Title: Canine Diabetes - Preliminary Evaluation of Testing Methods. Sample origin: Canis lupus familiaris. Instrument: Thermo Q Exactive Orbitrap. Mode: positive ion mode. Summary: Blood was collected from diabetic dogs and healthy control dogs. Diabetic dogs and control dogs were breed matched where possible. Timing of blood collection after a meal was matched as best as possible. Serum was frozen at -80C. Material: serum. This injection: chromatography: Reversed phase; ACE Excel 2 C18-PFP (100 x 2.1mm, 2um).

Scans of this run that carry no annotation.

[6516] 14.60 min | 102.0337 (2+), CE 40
mz  RA
59.061  0.148
60.045  1.000
61.040  0.087
61.048  0.042

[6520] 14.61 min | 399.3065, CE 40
mz  RA
85.028  0.034
86.096  0.050
114.910  0.026
399.308  1.000

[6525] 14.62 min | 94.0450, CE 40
mz  RA
54.034  0.860
68.050  0.202
71.029  1.000
80.034  0.550

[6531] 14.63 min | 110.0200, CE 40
mz  RA
71.940  0.065
73.997  0.047
84.003  0.062
87.004  1.000
88.004  0.586
96.009  0.385
97.009  0.952

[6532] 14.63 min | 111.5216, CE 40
mz  RA
68.963  0.040
88.004  0.451
89.002  0.307
97.009  1.000
98.007  0.287
106.015  0.177

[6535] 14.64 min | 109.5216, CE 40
mz  RA
71.940  0.067
72.937  0.049
74.998  0.229
77.999  0.048
84.003  0.110
86.006  0.041
87.004  1.000
96.009  0.241
98.013  0.067

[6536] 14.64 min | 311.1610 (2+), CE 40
mz  RA
57.070  1.000
71.086  0.415
81.070  0.370
86.096  0.454
95.086  0.420
102.091  0.814
104.107  0.520
192.568  0.223
193.765  0.285
199.938  0.259
256.001  0.355
256.025  0.343
319.147  0.267
435.696  0.246
506.933  0.276

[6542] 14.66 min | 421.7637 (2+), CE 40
mz  RA
71.073  0.130
71.086  0.280
86.096  1.000
89.060  0.309
102.091  0.078
125.000  0.242
131.000  0.093
143.000  0.095
163.015  0.107
174.990  0.106
184.073  0.268
189.005  0.212
213.906  0.083
239.147  0.085
337.167  0.102
447.284  0.096
506.361  0.693
507.361  0.125

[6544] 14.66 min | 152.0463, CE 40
mz  RA
57.935  0.025
78.999  0.043
88.004  0.803
89.002  0.221
97.010  1.000
98.007  0.292
100.014  0.037
106.015  0.105
107.012  0.027
111.020  0.123
112.018  0.031
115.964  0.252
116.972  0.082
117.959  0.057
118.967  0.024
133.975  0.160
135.970  0.034
138.980  0.048

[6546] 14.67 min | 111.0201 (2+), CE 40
mz  RA
54.853  0.049
87.004  0.286
88.004  0.547
89.002  0.081
92.191  0.047
96.010  0.104
97.009  1.000
98.007  0.097
98.512  0.054
99.512  0.098
106.015  0.083
108.517  0.055
113.964  0.067
115.964  0.402
116.972  0.074
127.724  0.049
133.975  0.091
177.247  0.051

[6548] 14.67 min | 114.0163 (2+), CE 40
mz  RA
71.029  1.000
72.081  0.078
73.076  0.091
74.060  0.370
80.034  0.266
82.537  0.118
83.060  0.270
90.001  0.340
91.001  0.449
99.006  0.722
100.006  0.390
101.509  0.137
119.957  0.160
121.774  0.068
121.939  0.085
121.966  0.250
123.965  0.118
137.967  0.094

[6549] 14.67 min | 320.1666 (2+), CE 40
mz  RA
60.627  0.866
69.099  0.901
74.646  0.854
77.281  0.817
305.093  0.900
317.451  0.921
457.616  0.895
462.680  1.000
622.475  0.969

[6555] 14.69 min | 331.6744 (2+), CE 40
mz  RA
57.070  1.000
67.054  0.285
71.086  0.656
81.070  0.311
85.101  0.290
86.097  0.565
95.086  0.465
102.091  0.374
104.107  0.488
125.000  0.188
184.073  0.358
199.938  0.203
240.100  0.502
256.025  0.538
258.001  0.267
272.991  0.341
274.035  0.235
314.030  0.548

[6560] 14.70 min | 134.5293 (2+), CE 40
mz  RA
90.001  0.608
91.001  0.331
99.006  1.000
99.508  0.093
100.006  0.553
101.509  0.232
102.509  0.128
108.011  0.097
109.011  0.069
110.514  0.126
111.514  0.103
113.017  0.069
119.957  0.197
120.965  0.096
121.957  0.100
122.964  0.047
137.967  0.144
139.966  0.089

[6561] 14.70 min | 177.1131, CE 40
mz  RA
53.075  0.453
92.084  1.000
148.086  0.505
149.022  0.490
151.113  0.425

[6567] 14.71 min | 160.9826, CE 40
mz  RA
67.671  0.887
67.675  0.790
74.194  0.898
100.427  0.937
120.055  0.895
125.423  0.868
137.243  0.940
142.967  1.000
153.744  0.905

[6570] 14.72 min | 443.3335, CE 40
mz  RA
71.073  0.037
86.096  0.225
92.083  0.049
93.036  0.036
98.984  0.028
106.143  0.023
125.000  0.033
143.021  0.023
163.015  0.029
424.397  0.038
425.401  0.026
443.332  1.000

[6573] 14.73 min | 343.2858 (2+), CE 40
mz  RA
53.423  0.223
55.876  0.258
56.916  0.236
61.399  0.277
86.096  0.387
92.083  0.496
105.034  0.393
154.162  0.225
184.073  1.000
215.631  0.242
235.090  0.259
264.268  0.372
369.390  0.264
612.373  0.270
620.719  0.323

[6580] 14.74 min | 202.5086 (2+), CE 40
mz  RA
53.704  0.666
54.012  0.800
58.058  0.855
62.862  0.652
63.232  0.768
63.316  0.699
75.679  0.695
80.076  0.702
85.121  0.877
89.572  0.780
97.405  0.912
142.966  0.957
210.132  0.747
252.011  1.000
259.114  0.731
337.530  0.833

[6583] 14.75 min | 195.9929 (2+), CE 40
mz  RA
51.940  0.464
67.935  0.185
68.943  0.677
72.937  0.133
84.938  0.128
95.050  0.140
102.948  0.615
103.956  0.155
119.950  0.139
120.959  0.145
125.964  0.679
126.973  0.185
131.951  0.135
143.975  0.180
149.962  0.558
155.974  1.000
167.972  0.218
178.991  0.213

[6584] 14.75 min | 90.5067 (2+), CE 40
mz  RA
52.358  0.847
60.610  1.000
71.900  0.899
72.170  0.882
82.327  0.933
158.282  0.847

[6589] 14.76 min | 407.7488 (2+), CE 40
mz  RA
57.070  0.200
71.073  0.180
86.096  1.000
93.036  0.158
100.674  0.128
109.969  0.125
113.059  0.151
125.000  0.162
128.079  0.129
149.024  0.181
174.990  0.142
184.073  0.639
189.008  0.177
316.177  0.127
478.331  0.467
533.722  0.130
633.152  0.155
806.247  0.135

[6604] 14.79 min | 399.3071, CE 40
mz  RA
55.945  0.022
86.096  0.025
114.127  0.028
399.309  1.000

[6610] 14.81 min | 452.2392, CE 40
mz  RA
55.897  0.158
59.032  0.268
75.026  0.212
77.042  0.988
79.021  0.276
86.097  0.209
91.057  0.350
93.037  0.689
105.983  0.188
115.954  0.178
193.053  0.181
361.711  0.195
452.238  1.000

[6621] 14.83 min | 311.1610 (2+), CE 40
mz  RA
57.414  0.596
107.061  1.000
113.901  0.658
147.198  0.712
184.702  0.600
205.467  0.652
227.403  0.626
232.244  0.659
283.482  0.612
425.139  0.779
466.336  0.710
520.085  0.792

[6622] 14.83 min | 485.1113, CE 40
mz  RA
52.456  0.112
55.989  0.120
80.436  0.128
103.694  0.147
266.847  0.140
485.113  1.000

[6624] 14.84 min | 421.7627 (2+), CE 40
mz  RA
67.054  0.072
71.073  0.266
71.086  0.109
86.097  1.000
89.060  0.098
92.083  0.104
124.999  0.358
131.000  0.089
140.985  0.078
143.001  0.102
163.016  0.194
174.990  0.097
184.073  0.254
189.005  0.281
203.021  0.075
337.168  0.104
506.361  0.650
507.362  0.187

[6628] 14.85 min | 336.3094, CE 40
mz  RA
50.029  0.420
78.964  0.515
84.914  0.445
89.060  1.000
133.086  0.579
185.012  0.479
270.821  0.476
318.199  0.523

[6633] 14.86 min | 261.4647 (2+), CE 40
mz  RA
61.795  0.410
71.994  0.372
86.130  0.389
88.599  0.383
92.077  1.000
94.494  0.388
101.904  0.398
114.947  0.362
142.342  0.387
150.100  0.415
302.187  0.379
423.065  0.539
435.110  0.458

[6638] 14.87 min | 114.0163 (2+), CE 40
mz  RA
54.034  0.164
55.055  0.125
71.029  0.962
73.076  0.145
74.060  0.519
80.034  0.187
83.060  0.579
90.001  1.000
91.001  0.903
92.000  0.139
99.006  0.987
100.006  0.768
101.509  0.171
108.011  0.116
119.957  0.467
121.966  0.243
123.965  0.120
137.968  0.120

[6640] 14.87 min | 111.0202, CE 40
mz  RA
57.935  0.060
78.969  0.062
82.883  0.061
87.004  0.332
88.004  0.749
89.002  0.121
96.009  0.076
97.009  1.000
98.007  0.141
106.015  0.102

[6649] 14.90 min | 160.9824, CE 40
mz  RA
50.930  0.735
106.106  0.807
120.056  1.000

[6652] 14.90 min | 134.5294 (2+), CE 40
mz  RA
90.001  0.494
91.001  0.381
99.006  1.000
99.508  0.071
100.006  0.569
101.509  0.266
102.508  0.131
108.011  0.119
109.011  0.092
110.514  0.127
111.514  0.061
113.017  0.051
119.957  0.174
120.965  0.085
121.957  0.097
122.965  0.049
137.967  0.178
139.967  0.083

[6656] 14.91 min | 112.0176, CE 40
mz  RA
58.977  0.118
62.059  0.108
77.889  0.126
79.106  0.119
88.004  0.557
89.002  0.484
92.076  0.450
97.010  1.000
98.007  0.950
107.012  0.130

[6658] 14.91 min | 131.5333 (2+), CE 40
mz  RA
78.999  0.029
88.004  0.580
89.002  0.157
97.010  1.000
97.512  0.053
98.007  0.306
99.512  0.228
100.510  0.059
106.015  0.139
107.012  0.035
108.517  0.120
111.020  0.028
115.964  0.220
116.972  0.087
117.959  0.050
133.974  0.138
135.970  0.033
138.980  0.040

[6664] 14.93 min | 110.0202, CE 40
mz  RA
74.998  0.157
77.999  0.101
84.003  0.117
87.004  1.000
88.004  0.593
90.077  0.085
96.009  0.146
97.010  0.888

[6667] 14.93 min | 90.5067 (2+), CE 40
mz  RA
73.606  0.930
76.420  1.000
99.182  0.914
121.779  0.949

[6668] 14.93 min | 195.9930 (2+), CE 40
mz  RA
51.940  0.249
67.935  0.131
68.943  0.437
72.937  0.116
84.938  0.126
85.945  0.125
92.075  0.280
95.049  0.166
102.948  0.679
125.964  0.576
126.972  0.183
131.951  0.182
143.975  0.456
149.962  0.653
155.974  1.000
167.071  0.118
170.603  0.130
178.991  0.233

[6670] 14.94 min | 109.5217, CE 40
mz  RA
69.045  0.043
71.940  0.080
72.937  0.070
74.998  0.231
77.999  0.048
84.003  0.120
86.006  0.046
87.004  1.000
90.948  0.023
96.009  0.268
98.014  0.079

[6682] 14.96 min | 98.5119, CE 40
mz  RA
56.050  0.289
57.045  1.000
72.044  0.289
82.065  0.092

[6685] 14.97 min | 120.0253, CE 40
mz  RA
60.045  1.000
99.959  0.206

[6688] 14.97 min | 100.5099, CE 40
mz  RA
59.061  0.182
60.045  1.000

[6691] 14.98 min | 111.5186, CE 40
mz  RA
88.004  0.728
89.002  0.376
97.010  1.000
98.007  0.461
106.015  0.196

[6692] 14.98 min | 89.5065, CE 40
mz  RA
51.899  0.825
53.915  0.749
59.043  0.825
62.892  0.822
63.991  0.717
68.010  0.749
74.974  1.000
85.077  0.883
85.995  0.802

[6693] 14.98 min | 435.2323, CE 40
mz  RA
59.031  0.201
61.011  0.247
62.990  0.056
73.047  0.101
75.026  0.246
77.042  1.000
78.041  0.094
79.021  0.330
81.000  0.050
86.096  0.139
91.057  0.580
93.037  0.576
94.036  0.050
95.016  0.114
100.058  0.077
105.073  0.095
411.215  0.157
412.216  0.097

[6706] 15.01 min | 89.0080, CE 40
mz  RA
60.045  0.228
70.065  1.000
72.044  0.329

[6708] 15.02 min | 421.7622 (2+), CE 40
mz  RA
71.073  0.211
71.086  0.182
81.070  0.069
86.097  1.000
102.091  0.114
124.999  0.335
131.001  0.109
140.984  0.077
143.000  0.084
163.016  0.284
169.016  0.090
174.989  0.107
184.073  0.355
189.005  0.312
337.167  0.106
447.288  0.066
506.361  0.722
507.362  0.240

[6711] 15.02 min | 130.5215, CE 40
mz  RA
57.935  0.026
74.998  0.027
78.999  0.037
87.004  0.121
88.004  0.809
96.009  0.025
97.010  1.000
106.015  0.095
111.020  0.050
112.967  0.022
113.964  0.029
115.964  0.264
116.972  0.108

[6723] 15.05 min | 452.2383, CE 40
mz  RA
53.027  0.104
59.031  0.130
75.026  0.196
77.042  1.000
79.021  0.220
91.058  0.169
93.037  0.741
124.842  0.104
147.001  0.096
284.952  0.126
287.849  0.108
315.278  0.107
452.239  0.770

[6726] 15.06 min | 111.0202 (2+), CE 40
mz  RA
59.921  0.051
69.045  0.052
71.516  0.051
87.004  0.092
88.004  0.758
88.503  0.051
89.002  0.067
96.009  0.071
97.010  1.000
97.508  0.055
98.007  0.245
106.016  0.092
115.964  0.270
116.972  0.059
117.959  0.052
128.530  0.064
133.975  0.094
212.154  0.056

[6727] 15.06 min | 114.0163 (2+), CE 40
mz  RA
71.029  0.646
74.060  0.145
80.034  0.201
82.537  0.159
83.060  0.693
90.001  0.820
91.001  0.656
92.083  0.306
99.006  1.000
100.006  0.564
101.509  0.098
119.958  0.146
121.958  0.107
121.966  0.203
123.651  0.093
132.454  0.092
137.968  0.107
182.164  0.100

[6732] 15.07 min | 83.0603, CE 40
mz  RA
56.050  0.870
83.061  1.000

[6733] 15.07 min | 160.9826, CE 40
mz  RA
75.920  1.000
141.867  0.907

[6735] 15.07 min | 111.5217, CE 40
mz  RA
53.934  0.048
62.890  0.047
88.004  0.714
89.002  0.255
97.010  1.000
98.007  0.370
107.012  0.054
107.041  0.054

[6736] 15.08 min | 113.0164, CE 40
mz  RA
89.002  0.718
89.502  0.105
98.007  1.000
99.006  0.139

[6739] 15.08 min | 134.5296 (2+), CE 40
mz  RA
90.001  0.625
90.502  0.064
91.001  0.316
99.006  1.000
99.507  0.071
100.006  0.651
101.509  0.318
102.508  0.215
108.011  0.152
109.011  0.078
110.514  0.174
111.514  0.082
119.957  0.219
120.964  0.079
121.957  0.126
122.965  0.063
137.967  0.141
139.967  0.076

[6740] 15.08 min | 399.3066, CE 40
mz  RA
68.078  0.050
169.136  0.052
184.073  0.059
313.144  0.053
359.226  0.071
399.308  1.000

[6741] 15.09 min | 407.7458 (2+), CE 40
mz  RA
59.399  0.111
61.161  0.109
68.555  0.114
69.950  0.115
86.097  1.000
146.160  0.122
173.191  0.134
184.073  0.558
478.327  0.462

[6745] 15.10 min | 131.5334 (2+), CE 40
mz  RA
76.496  0.028
78.999  0.029
88.004  0.575
89.002  0.144
97.010  1.000
97.512  0.037
98.007  0.291
99.512  0.233
100.510  0.059
106.015  0.145
107.012  0.034
108.517  0.125
115.964  0.210
116.972  0.080
117.960  0.048
133.974  0.141
135.970  0.029
138.980  0.038

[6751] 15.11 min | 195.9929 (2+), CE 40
mz  RA
51.940  0.448
61.260  0.117
68.943  0.444
71.713  0.116
72.937  0.209
95.049  0.212
102.948  0.717
103.956  0.238
125.964  0.580
126.972  0.140
140.951  0.171
143.975  0.607
149.962  0.216
153.959  0.287
155.974  1.000
167.070  0.134
178.991  0.510
240.836  0.136
